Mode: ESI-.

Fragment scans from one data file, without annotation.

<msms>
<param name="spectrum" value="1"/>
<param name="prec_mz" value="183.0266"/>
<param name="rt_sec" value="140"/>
<mzs>173.0425 175.0383 175.0429 175.0461 177.0374 179.0321 183.0267</mzs>
<intensities>4 2 8 5 4 2 100</intensities>
</msms>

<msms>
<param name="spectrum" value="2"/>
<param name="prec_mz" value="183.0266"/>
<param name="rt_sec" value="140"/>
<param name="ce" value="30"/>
<mzs>96.8572 111.0059 124.0131 140.0076 168.0030 183.0268</mzs>
<intensities>5 6 8 5 16 100</intensities>
</msms>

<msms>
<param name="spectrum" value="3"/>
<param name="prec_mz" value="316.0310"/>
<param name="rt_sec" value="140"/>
<mzs>316.0313</mzs>
<intensities>100</intensities>
</msms>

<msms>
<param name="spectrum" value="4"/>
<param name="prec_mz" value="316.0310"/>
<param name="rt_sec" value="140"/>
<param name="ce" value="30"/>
<mzs>123.0058 125.0213 169.0114 300.9967 316.0302</mzs>
<intensities>13 10 24 12 100</intensities>
</msms>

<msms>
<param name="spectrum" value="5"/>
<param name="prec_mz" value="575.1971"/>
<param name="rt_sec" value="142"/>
<mzs>575.1972</mzs>
<intensities>100</intensities>
</msms>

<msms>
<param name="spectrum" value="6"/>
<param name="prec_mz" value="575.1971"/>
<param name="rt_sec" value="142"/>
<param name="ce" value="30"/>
<mzs>72.8633 96.8625</mzs>
<intensities>90 100</intensities>
</msms>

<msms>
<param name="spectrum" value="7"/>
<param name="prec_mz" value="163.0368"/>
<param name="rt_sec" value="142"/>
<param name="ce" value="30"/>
<mzs>96.8597 119.0473 163.0370</mzs>
<intensities>6 100 14</intensities>
</msms>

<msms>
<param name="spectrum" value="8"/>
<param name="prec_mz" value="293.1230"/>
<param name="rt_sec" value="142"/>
<mzs>163.0369 281.0651 282.0679 293.1232</mzs>
<intensities>8 38 4 100</intensities>
</msms>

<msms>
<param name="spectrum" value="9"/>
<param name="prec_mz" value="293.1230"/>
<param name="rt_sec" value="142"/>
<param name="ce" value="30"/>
<mzs>72.6211 96.8580 131.0676 293.1224</mzs>
<intensities>22 36 47 100</intensities>
</msms>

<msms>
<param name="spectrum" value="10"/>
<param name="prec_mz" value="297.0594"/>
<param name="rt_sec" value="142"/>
<mzs>295.0434 297.0594</mzs>
<intensities>31 100</intensities>
</msms>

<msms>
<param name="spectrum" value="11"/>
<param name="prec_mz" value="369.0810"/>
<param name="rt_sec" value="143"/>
<mzs>369.0810</mzs>
<intensities>100</intensities>
</msms>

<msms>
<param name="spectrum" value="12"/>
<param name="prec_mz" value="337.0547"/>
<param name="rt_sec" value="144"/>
<mzs>337.0547</mzs>
<intensities>100</intensities>
</msms>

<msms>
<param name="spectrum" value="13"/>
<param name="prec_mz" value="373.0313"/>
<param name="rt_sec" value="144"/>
<mzs>337.0547 338.0581 373.0313</mzs>
<intensities>62 10 100</intensities>
</msms>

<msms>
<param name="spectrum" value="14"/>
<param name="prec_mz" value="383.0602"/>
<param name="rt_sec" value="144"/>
<mzs>337.0547 338.0581 373.0313 374.0351 375.0296 383.0602</mzs>
<intensities>61 10 98 15 28 100</intensities>
</msms>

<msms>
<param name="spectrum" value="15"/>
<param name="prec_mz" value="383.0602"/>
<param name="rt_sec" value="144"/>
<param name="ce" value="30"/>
<mzs>96.8564 96.8628</mzs>
<intensities>85 100</intensities>
</msms>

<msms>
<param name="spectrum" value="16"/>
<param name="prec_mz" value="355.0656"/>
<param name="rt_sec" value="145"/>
<mzs>351.0703 355.0659</mzs>
<intensities>1 100</intensities>
</msms>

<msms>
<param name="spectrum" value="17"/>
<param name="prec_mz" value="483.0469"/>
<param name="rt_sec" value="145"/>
<mzs>161.0788 162.0814 483.0474</mzs>
<intensities>90 5 100</intensities>
</msms>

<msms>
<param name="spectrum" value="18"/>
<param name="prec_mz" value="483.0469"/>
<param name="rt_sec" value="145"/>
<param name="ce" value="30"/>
<mzs>275.0173 300.9979 483.0439</mzs>
<intensities>99 77 100</intensities>
</msms>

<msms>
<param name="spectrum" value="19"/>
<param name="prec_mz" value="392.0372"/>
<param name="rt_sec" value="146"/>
<mzs>291.0128 292.0153 392.0375</mzs>
<intensities>4 1 100</intensities>
</msms>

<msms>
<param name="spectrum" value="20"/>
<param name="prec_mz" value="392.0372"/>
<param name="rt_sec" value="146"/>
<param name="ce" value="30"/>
<mzs>96.8589 125.0216 169.0105 275.0167 300.9972 316.0300 392.0357</mzs>
<intensities>52 26 100 32 42 66 67</intensities>
</msms>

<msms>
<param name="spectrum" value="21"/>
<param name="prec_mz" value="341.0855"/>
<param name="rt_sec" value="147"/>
<mzs>341.0857</mzs>
<intensities>100</intensities>
</msms>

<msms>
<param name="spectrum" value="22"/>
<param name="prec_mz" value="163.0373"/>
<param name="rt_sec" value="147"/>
<mzs>163.0374</mzs>
<intensities>100</intensities>
</msms>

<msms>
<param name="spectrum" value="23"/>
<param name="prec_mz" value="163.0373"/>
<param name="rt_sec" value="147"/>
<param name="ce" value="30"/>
<mzs>119.0476 163.0370</mzs>
<intensities>100 11</intensities>
</msms>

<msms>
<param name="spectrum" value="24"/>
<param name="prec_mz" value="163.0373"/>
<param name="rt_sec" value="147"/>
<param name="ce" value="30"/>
<mzs>119.0474 163.0370</mzs>
<intensities>100 14</intensities>
</msms>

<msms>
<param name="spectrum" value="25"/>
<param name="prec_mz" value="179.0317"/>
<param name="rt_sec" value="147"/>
<mzs>163.0374 164.0396 179.0317</mzs>
<intensities>100 6 16</intensities>
</msms>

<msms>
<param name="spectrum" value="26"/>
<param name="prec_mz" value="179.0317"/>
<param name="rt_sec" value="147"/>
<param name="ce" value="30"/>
<mzs>134.9848 135.0423 179.0318</mzs>
<intensities>5 100 16</intensities>
</msms>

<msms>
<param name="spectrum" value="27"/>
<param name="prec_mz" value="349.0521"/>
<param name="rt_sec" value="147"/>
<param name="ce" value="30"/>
<mzs>303.0471</mzs>
<intensities>100</intensities>
</msms>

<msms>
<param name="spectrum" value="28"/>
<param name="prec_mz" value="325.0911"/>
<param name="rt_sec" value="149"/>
<mzs>325.0909</mzs>
<intensities>100</intensities>
</msms>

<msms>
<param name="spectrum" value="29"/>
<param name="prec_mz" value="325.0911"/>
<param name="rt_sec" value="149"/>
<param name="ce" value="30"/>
<mzs>72.4932 96.8601 119.0474</mzs>
<intensities>54 99 100</intensities>
</msms>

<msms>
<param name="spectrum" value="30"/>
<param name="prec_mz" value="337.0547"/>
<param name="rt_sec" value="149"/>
<mzs>337.0549</mzs>
<intensities>100</intensities>
</msms>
